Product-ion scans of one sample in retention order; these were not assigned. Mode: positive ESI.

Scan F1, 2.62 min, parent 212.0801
84.955 (6), 89.063 (8), 100.074 (7), 119.035 (10), 126.080 (7), 128.015 (8), 133.014 (7), 139.054 (6), 158.871 (10), 161.067 (17), 165.050 (10), 167.947 (5), 183.079 (24), 193.087 (6), 194.089 (7), 201.926 (8), 205.039 (8), 207.056 (10), 212.080 (100)

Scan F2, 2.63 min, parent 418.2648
87.045 (25), 89.058 (19), 103.041 (100), 103.072 (16), 131.068 (44), 133.089 (38), 147.065 (27), 161.126 (18), 175.100 (35), 177.114 (18), 177.166 (16), 180.109 (18), 188.107 (17), 191.089 (28), 193.067 (21), 197.129 (22), 205.005 (17), 209.139 (21), 214.120 (17), 239.145 (18), 248.002 (16), 248.137 (23), 249.044 (16), 251.140 (20), 259.136 (17), 295.168 (35), 309.104 (16), 327.193 (26), 337.213 (18), 353.185 (36), 363.160 (86), 375.173 (38), 399.196 (72), 400.199 (29), 401.205 (18), 416.206 (31)

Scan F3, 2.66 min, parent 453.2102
88.038 (1), 89.059 (1), 114.052 (1), 123.016 (1), 123.078 (2), 124.083 (1), 140.077 (1), 144.049 (2), 151.073 (1), 173.078 (1), 180.077 (1), 207.051 (1), 219.020 (1), 221.143 (1), 224.035 (1), 232.155 (1), 239.057 (1), 239.147 (1), 248.033 (1), 248.089 (1), 265.113 (4), 271.088 (1), 283.121 (5), 288.744 (1), 307.126 (1), 330.037 (1), 343.683 (1), 349.179 (1), 351.026 (1), 359.193 (1), 366.173 (1), 393.056 (1), 395.967 (1), 407.160 (1), 451.216 (10), 453.209 (100)

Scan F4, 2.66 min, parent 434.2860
87.043 (2), 89.059 (34), 90.063 (2), 131.071 (1), 133.085 (39), 134.088 (3), 177.112 (19), 178.116 (1), 221.138 (5), 227.104 (4), 239.148 (1), 265.164 (3), 283.175 (1), 309.189 (2), 327.201 (3), 371.226 (4), 415.253 (100), 416.257 (21), 417.258 (5), 432.280 (29), 434.286 (2)

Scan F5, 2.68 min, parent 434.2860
87.044 (1), 89.059 (32), 90.063 (2), 131.069 (1), 133.086 (36), 134.089 (3), 177.112 (20), 178.115 (2), 221.138 (7), 227.104 (12), 265.165 (3), 283.174 (2), 309.191 (2), 327.201 (3), 371.227 (4), 415.253 (100), 416.256 (20), 417.259 (5), 432.280 (34), 434.285 (2)

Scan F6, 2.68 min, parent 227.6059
89.060 (8), 100.991 (4), 111.949 (3), 124.991 (3), 139.054 (5), 143.001 (3), 145.016 (12), 148.055 (13), 161.064 (58), 163.027 (38), 174.071 (5), 181.038 (21), 183.078 (41), 189.042 (20), 196.091 (5), 205.039 (4), 205.091 (100), 206.096 (7), 207.054 (38), 208.058 (7), 211.046 (3), 225.064 (8)

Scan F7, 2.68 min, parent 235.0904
89.058 (5), 133.036 (5), 134.030 (4), 134.977 (5), 135.114 (4), 137.031 (12), 137.134 (4), 138.033 (4), 138.144 (5), 147.036 (7), 148.038 (8), 148.056 (5), 149.963 (5), 154.029 (5), 159.054 (6), 160.047 (29), 161.063 (4), 176.985 (7), 178.998 (14), 181.059 (4), 182.058 (7), 183.052 (5), 183.084 (5), 191.066 (4), 196.136 (4), 203.003 (5), 203.028 (5), 204.015 (4), 204.065 (5), 205.011 (13), 205.086 (5), 210.957 (5), 213.074 (10), 222.018 (7), 235.091 (100)

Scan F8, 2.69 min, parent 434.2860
87.044 (1), 89.059 (33), 90.063 (2), 107.070 (1), 131.070 (2), 133.086 (41), 134.089 (3), 177.112 (20), 178.115 (2), 221.138 (7), 227.104 (5), 265.164 (2), 283.175 (2), 309.189 (2), 327.200 (3), 371.226 (4), 415.253 (100), 416.257 (21), 417.258 (5), 432.280 (33), 434.288 (2)

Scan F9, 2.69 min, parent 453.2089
283.126 (1), 393.211 (12), 394.213 (2), 451.215 (100), 453.211 (17)

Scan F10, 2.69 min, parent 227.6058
115.860 (5), 126.042 (8), 139.053 (22), 145.018 (35), 148.056 (5), 161.064 (61), 163.027 (37), 163.064 (9), 166.084 (6), 174.074 (15), 181.042 (15), 183.079 (61), 184.080 (9), 185.065 (6), 188.098 (5), 189.044 (32), 195.126 (5), 196.086 (13), 205.036 (11), 205.091 (100), 207.054 (65), 208.056 (7), 225.067 (28)

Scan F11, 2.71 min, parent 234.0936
126.044 (3), 132.029 (3), 139.051 (5), 143.866 (3), 145.051 (2), 146.038 (2), 147.039 (5), 148.037 (2), 148.054 (3), 151.035 (2), 152.061 (7), 161.064 (24), 168.053 (7), 168.141 (3), 174.075 (13), 181.005 (3), 182.064 (4), 183.075 (15), 184.083 (3), 191.077 (3), 196.083 (7), 199.062 (2), 205.017 (5), 205.091 (17), 206.097 (2), 208.054 (5), 212.080 (2), 213.079 (4), 216.153 (3), 219.033 (2), 221.049 (2), 234.095 (100)

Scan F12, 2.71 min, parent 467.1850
122.070 (2), 153.125 (2), 163.028 (3), 167.090 (2), 171.146 (2), 177.066 (2), 193.018 (2), 207.053 (8), 219.122 (3), 221.071 (3), 233.067 (3), 244.927 (2), 245.024 (4), 246.035 (2), 249.080 (2), 251.079 (5), 267.043 (2), 276.048 (2), 277.099 (3), 291.119 (2), 307.172 (2), 342.109 (2), 348.153 (2), 349.186 (2), 365.145 (4), 380.116 (2), 393.206 (2), 407.187 (14), 408.103 (2), 409.180 (4), 437.135 (2), 439.201 (2), 442.127 (2), 465.117 (3), 465.191 (40), 467.185 (100)

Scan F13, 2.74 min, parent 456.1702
90.062 (5), 103.039 (5), 110.072 (14), 122.070 (11), 123.079 (49), 124.086 (32), 127.094 (5), 128.065 (5), 134.065 (7), 137.092 (4), 144.051 (19), 147.113 (5), 174.056 (15), 176.071 (6), 187.074 (6), 191.094 (6), 205.100 (8), 206.128 (6), 222.089 (5), 229.153 (6), 239.144 (6), 255.123 (6), 265.112 (21), 268.123 (6), 277.089 (5), 282.118 (9), 283.121 (97), 284.123 (10), 371.110 (6), 388.153 (5), 412.178 (9), 443.208 (11), 453.219 (72), 454.073 (6), 454.220 (25), 456.170 (100)

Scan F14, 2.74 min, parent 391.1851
89.057 (3), 124.073 (3), 133.083 (2), 152.998 (2), 163.055 (2), 164.070 (2), 168.038 (2), 181.096 (2), 187.093 (2), 193.101 (2), 204.135 (2), 215.123 (2), 226.101 (2), 227.118 (3), 229.093 (2), 229.153 (3), 239.098 (2), 245.133 (5), 246.129 (3), 250.076 (2), 273.054 (2), 273.122 (25), 274.126 (7), 275.125 (2), 281.090 (3), 283.130 (2), 291.135 (3), 292.140 (2), 293.326 (2), 295.129 (2), 311.145 (2), 327.084 (2), 345.081 (2), 349.021 (3), 372.240 (5), 391.188 (100)

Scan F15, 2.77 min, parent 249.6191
100.990 (5), 126.042 (8), 139.052 (16), 145.017 (15), 152.062 (9), 161.013 (6), 161.065 (54), 163.027 (46), 174.074 (14), 181.036 (18), 183.078 (44), 189.043 (22), 196.086 (21), 205.037 (4), 205.091 (47), 207.054 (69), 218.099 (10), 227.105 (100), 229.099 (6), 231.052 (5), 233.070 (48)

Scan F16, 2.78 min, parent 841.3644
87.045 (1), 89.059 (12), 121.027 (3), 128.053 (1), 133.086 (22), 134.090 (1), 160.043 (8), 174.058 (1), 175.098 (1), 177.112 (11), 178.118 (1), 221.137 (2), 239.149 (1), 339.100 (3), 365.083 (1), 371.228 (1), 383.091 (4), 415.254 (1), 459.280 (100), 460.285 (26), 461.283 (4)

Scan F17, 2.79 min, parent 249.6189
119.000 (5), 139.049 (10), 145.016 (19), 152.057 (5), 161.065 (61), 163.029 (25), 174.074 (6), 181.037 (19), 183.079 (13), 189.044 (23), 190.049 (5), 195.140 (5), 196.089 (6), 205.093 (48), 207.053 (58), 218.098 (5), 225.062 (8), 227.104 (100), 233.071 (40)

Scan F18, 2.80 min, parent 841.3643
87.046 (1), 89.059 (20), 90.063 (1), 121.030 (2), 129.059 (1), 131.067 (1), 133.086 (24), 134.090 (2), 135.144 (1), 160.045 (6), 172.041 (1), 177.113 (15), 207.082 (1), 221.141 (2), 223.148 (1), 283.179 (2), 323.103 (1), 337.078 (1), 339.103 (3), 350.005 (1), 365.078 (2), 377.062 (1), 383.086 (3), 384.105 (1), 415.252 (4), 429.197 (1), 459.280 (100), 460.283 (26), 461.284 (5), 463.260 (1), 503.978 (1), 615.731 (1), 713.587 (1), 768.536 (1), 784.955 (1), 787.473 (1)

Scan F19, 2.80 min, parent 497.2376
437.237 (14), 438.238 (3), 495.241 (100), 497.241 (10)

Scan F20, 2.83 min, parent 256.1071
97.038 (8), 121.030 (5), 135.046 (7), 139.043 (9), 141.067 (8), 142.043 (11), 145.016 (13), 146.041 (8), 147.046 (13), 148.057 (8), 159.051 (9), 163.028 (25), 169.033 (8), 174.073 (12), 177.052 (20), 181.037 (12), 181.059 (7), 182.061 (9), 189.039 (11), 195.865 (7), 195.986 (6), 205.016 (14), 205.055 (12), 207.037 (5), 207.085 (9), 209.158 (6), 215.037 (8), 218.096 (10), 222.020 (9), 227.100 (39), 232.877 (8), 233.157 (6), 238.090 (10), 239.144 (8), 249.044 (10), 256.108 (100)

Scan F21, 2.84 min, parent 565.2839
89.058 (6), 120.080 (4), 132.065 (4), 133.088 (7), 155.073 (5), 171.080 (4), 183.023 (4), 189.042 (5), 194.089 (5), 217.196 (4), 264.128 (4), 276.111 (4), 285.019 (8), 293.150 (5), 297.035 (4), 319.968 (5), 328.050 (4), 336.163 (6), 415.253 (4), 425.431 (4), 435.172 (5), 459.286 (5), 464.119 (4), 467.040 (7), 483.196 (5), 503.315 (8), 504.274 (4), 504.311 (4), 520.215 (4), 536.226 (4), 544.325 (4), 545.162 (4), 554.721 (4), 557.703 (4), 562.282 (4), 565.284 (100)

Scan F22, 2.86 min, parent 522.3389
87.043 (3), 89.060 (39), 90.063 (2), 131.069 (2), 133.086 (41), 134.089 (3), 175.095 (2), 177.112 (19), 178.115 (1), 221.138 (7), 265.164 (4), 271.131 (6), 283.175 (2), 309.190 (3), 327.202 (1), 353.217 (2), 371.229 (1), 397.241 (1), 415.253 (2), 459.280 (3), 485.297 (1), 503.306 (100), 504.310 (24), 505.311 (5), 520.333 (91), 522.337 (4)

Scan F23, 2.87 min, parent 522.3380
87.043 (3), 89.059 (40), 90.063 (1), 131.070 (2), 133.085 (46), 134.089 (3), 175.096 (2), 177.112 (22), 178.115 (2), 221.138 (7), 265.164 (4), 271.131 (8), 283.176 (1), 309.190 (3), 327.202 (1), 353.216 (2), 371.228 (1), 397.242 (1), 415.256 (2), 459.280 (3), 503.306 (100), 504.309 (22), 505.311 (5), 520.333 (91), 522.340 (5)

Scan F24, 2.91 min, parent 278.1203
89.061 (11), 101.063 (6), 103.076 (6), 125.028 (8), 130.083 (6), 145.041 (6), 146.020 (6), 146.043 (16), 151.025 (7), 155.050 (8), 159.048 (10), 161.065 (28), 163.027 (8), 168.056 (46), 174.076 (29), 175.860 (9), 180.103 (7), 181.040 (10), 181.064 (16), 183.077 (13), 196.090 (15), 203.076 (10), 205.093 (8), 207.051 (13), 213.079 (8), 213.923 (13), 221.065 (7), 227.107 (26), 232.031 (11), 237.100 (6), 248.088 (9), 249.115 (7), 251.078 (9), 259.145 (8), 265.061 (6), 278.120 (100)

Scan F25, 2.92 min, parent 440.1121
90.065 (4), 114.035 (7), 115.038 (4), 118.073 (5), 121.027 (29), 123.030 (4), 123.075 (4), 131.070 (4), 143.035 (7), 144.939 (4), 160.011 (4), 160.043 (100), 161.048 (6), 162.043 (15), 164.081 (5), 178.048 (21), 255.090 (4), 263.039 (6), 271.102 (5), 281.075 (19), 282.076 (4), 287.148 (7), 290.107 (4), 297.089 (5), 305.080 (5), 349.177 (6), 365.095 (13), 367.123 (5), 377.243 (4), 393.215 (7), 394.212 (6), 413.975 (4), 429.212 (5), 435.200 (5), 437.232 (31), 438.206 (67)

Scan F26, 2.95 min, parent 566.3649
87.044 (3), 89.059 (29), 90.063 (2), 131.070 (2), 133.086 (31), 134.089 (3), 175.096 (2), 177.112 (15), 178.116 (1), 221.139 (4), 265.165 (3), 293.146 (3), 309.192 (2), 327.205 (1), 353.217 (1), 503.307 (2), 547.333 (63), 548.335 (16), 549.339 (4), 564.359 (100), 566.365 (6)

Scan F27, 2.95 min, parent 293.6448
89.059 (14), 126.044 (4), 139.053 (4), 145.016 (23), 161.064 (20), 163.030 (14), 174.073 (9), 181.039 (4), 183.078 (24), 189.042 (25), 196.087 (14), 205.093 (12), 207.055 (47), 218.099 (20), 225.059 (7), 227.102 (13), 233.071 (31), 240.113 (10), 249.116 (36), 250.121 (5), 251.081 (36), 252.085 (4), 271.131 (100), 272.125 (4), 277.097 (31), 278.101 (4), 292.134 (4)

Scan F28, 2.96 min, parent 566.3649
87.044 (3), 89.059 (31), 90.063 (1), 131.070 (2), 133.085 (39), 134.088 (2), 177.112 (15), 178.115 (1), 221.137 (5), 265.164 (2), 283.174 (1), 293.143 (1), 309.190 (2), 353.216 (1), 459.283 (1), 503.304 (2), 547.333 (69), 548.336 (16), 549.341 (5), 564.359 (100), 566.366 (7)

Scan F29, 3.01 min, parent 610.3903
87.043 (3), 89.059 (29), 90.064 (2), 131.069 (1), 133.085 (29), 134.089 (2), 177.112 (13), 178.115 (1), 221.137 (3), 265.165 (1), 309.192 (2), 315.159 (2), 353.218 (1), 547.329 (1), 591.358 (46), 592.362 (12), 593.368 (2), 608.385 (100), 610.391 (7)

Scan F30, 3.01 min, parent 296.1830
80.054 (26), 87.045 (6), 89.059 (100), 90.063 (3), 91.062 (1), 102.068 (32), 107.069 (5), 111.071 (5), 115.075 (1), 120.077 (2), 124.081 (16), 131.067 (2), 133.085 (86), 134.087 (4), 135.088 (1), 142.091 (2), 146.094 (10), 147.097 (1), 151.094 (2), 155.100 (26), 155.828 (1), 164.102 (4), 168.110 (1), 175.095 (3), 177.112 (39), 178.120 (1), 199.127 (5), 221.138 (10), 222.141 (1), 229.038 (1), 236.132 (1), 239.151 (2), 265.162 (3), 283.178 (1)

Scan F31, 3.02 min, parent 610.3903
87.044 (3), 89.059 (26), 90.063 (1), 131.071 (2), 133.086 (28), 134.089 (2), 175.096 (1), 177.111 (11), 221.139 (3), 265.163 (2), 309.189 (1), 315.157 (1), 397.242 (1), 547.330 (1), 591.358 (44), 592.361 (13), 593.366 (2), 608.385 (100), 610.387 (6)

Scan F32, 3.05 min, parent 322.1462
95.083 (6), 135.050 (8), 139.053 (7), 141.050 (7), 146.044 (21), 147.038 (9), 148.934 (9), 149.078 (10), 151.097 (5), 156.062 (6), 160.043 (12), 161.043 (6), 164.070 (26), 164.105 (7), 168.054 (12), 177.050 (8), 181.059 (15), 182.058 (6), 190.064 (5), 195.039 (6), 195.143 (9), 196.092 (6), 204.072 (13), 207.053 (13), 218.093 (9), 247.025 (6), 247.066 (10), 248.059 (7), 251.077 (8), 257.099 (6), 265.089 (10), 271.135 (7), 279.119 (8), 290.937 (6), 320.195 (6), 322.145 (100)

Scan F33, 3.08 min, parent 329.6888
87.041 (2), 89.059 (100), 90.063 (5), 107.070 (5), 122.063 (2), 131.067 (3), 133.085 (55), 134.087 (5), 144.077 (55), 153.085 (2), 166.090 (66), 173.079 (4), 175.093 (3), 177.112 (28), 188.104 (33), 193.071 (2), 207.942 (2), 210.115 (18), 221.139 (11), 232.129 (5), 239.148 (2), 254.141 (2), 261.124 (2), 265.161 (6), 283.173 (9), 285.189 (2), 309.188 (2)

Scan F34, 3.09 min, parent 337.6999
89.059 (100), 133.084 (39), 139.052 (13), 144.077 (21), 145.016 (19), 161.064 (10), 163.028 (24), 166.091 (60), 174.073 (15), 177.113 (28), 181.038 (17), 188.103 (38), 189.043 (14), 196.085 (23), 205.090 (13), 207.055 (37), 208.059 (8), 210.118 (27), 218.098 (27), 227.108 (9), 232.129 (13), 233.070 (31), 240.111 (22), 251.079 (37), 254.137 (8), 262.128 (15), 271.129 (10), 277.097 (29), 283.176 (8), 284.133 (11), 293.143 (13), 303.112 (11), 315.157 (62), 315.657 (20), 321.123 (12), 329.190 (34)

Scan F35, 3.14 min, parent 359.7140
89.059 (100), 90.063 (6), 133.085 (98), 144.077 (56), 145.018 (8), 166.090 (100), 177.112 (41), 181.038 (6), 188.102 (80), 189.043 (11), 196.086 (9), 199.129 (6), 207.054 (22), 210.118 (62), 218.101 (15), 221.138 (6), 232.128 (18), 233.071 (16), 240.113 (6), 251.080 (24), 254.145 (13), 277.096 (20), 283.176 (8), 287.143 (6), 315.156 (6), 321.119 (8), 337.172 (22), 337.672 (6), 340.714 (7), 341.215 (5), 351.199 (42), 351.702 (13), 352.202 (7)

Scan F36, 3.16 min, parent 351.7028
87.046 (4), 89.059 (100), 90.063 (5), 107.071 (8), 113.059 (2), 124.081 (4), 131.072 (4), 133.085 (54), 134.090 (6), 144.078 (73), 156.104 (2), 166.090 (62), 173.078 (3), 175.092 (5), 177.113 (32), 188.104 (44), 210.114 (17), 217.108 (4), 221.138 (7), 222.144 (3), 232.131 (11), 233.127 (2), 239.151 (3), 261.133 (3), 265.167 (3), 283.172 (6), 284.181 (2), 287.153 (2), 329.187 (2), 331.174 (4), 351.702 (3)

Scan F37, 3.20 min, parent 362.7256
80.054 (13), 87.042 (6), 89.059 (100), 90.062 (6), 102.067 (21), 107.069 (4), 111.072 (4), 115.075 (1), 117.091 (1), 120.079 (1), 124.081 (21), 131.070 (4), 133.086 (100), 134.089 (7), 142.091 (2), 146.094 (9), 155.100 (27), 159.100 (1), 164.106 (4), 168.107 (5), 175.095 (1), 177.112 (42), 178.116 (2), 179.119 (1), 195.123 (1), 199.126 (10), 219.124 (2), 221.137 (12), 222.145 (1), 239.149 (2), 243.153 (3), 265.165 (2), 283.180 (1)

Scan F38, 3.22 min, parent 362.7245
80.054 (15), 87.044 (4), 89.059 (95), 90.063 (4), 102.067 (20), 107.070 (3), 111.073 (6), 117.089 (2), 120.078 (1), 124.081 (21), 131.070 (3), 133.085 (100), 134.089 (4), 142.091 (4), 146.093 (10), 151.097 (2), 155.099 (27), 156.103 (2), 164.102 (6), 168.106 (7), 174.059 (1), 175.095 (2), 177.112 (56), 178.115 (4), 186.120 (2), 190.118 (2), 199.126 (14), 221.137 (12), 222.143 (1), 243.152 (1), 265.166 (3), 283.173 (3), 309.191 (1), 353.214 (1)

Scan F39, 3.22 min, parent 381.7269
87.043 (5), 89.059 (100), 124.083 (4), 131.071 (5), 133.086 (68), 134.088 (6), 144.077 (50), 155.104 (4), 166.089 (48), 177.113 (24), 178.118 (4), 188.102 (53), 189.043 (4), 196.089 (3), 199.125 (4), 207.054 (7), 210.116 (35), 221.140 (9), 232.131 (17), 233.069 (5), 251.078 (11), 254.143 (15), 276.153 (6), 277.096 (5), 321.122 (6), 331.174 (4), 359.179 (11), 359.684 (5), 362.724 (4), 363.231 (4), 373.213 (51), 373.714 (15), 374.220 (6), 375.197 (5)

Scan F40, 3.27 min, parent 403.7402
87.044 (4), 89.059 (100), 133.085 (79), 144.077 (32), 151.099 (4), 155.098 (4), 166.090 (58), 177.111 (34), 178.116 (4), 188.104 (58), 199.125 (7), 207.054 (4), 210.117 (35), 221.138 (15), 232.128 (27), 243.153 (6), 254.142 (9), 262.126 (5), 265.167 (6), 276.157 (7), 277.097 (5), 351.201 (5), 373.216 (5), 381.699 (4), 384.236 (16), 384.738 (12), 393.250 (5), 395.228 (69), 395.728 (17), 396.225 (4)

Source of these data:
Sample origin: Homo sapiens
Mass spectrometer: maXis
Study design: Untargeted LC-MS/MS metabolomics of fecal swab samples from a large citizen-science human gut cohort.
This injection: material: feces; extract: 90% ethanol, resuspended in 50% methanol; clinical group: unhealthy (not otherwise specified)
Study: AmericanGut3K dataset
Keywords: Fecal
Accession: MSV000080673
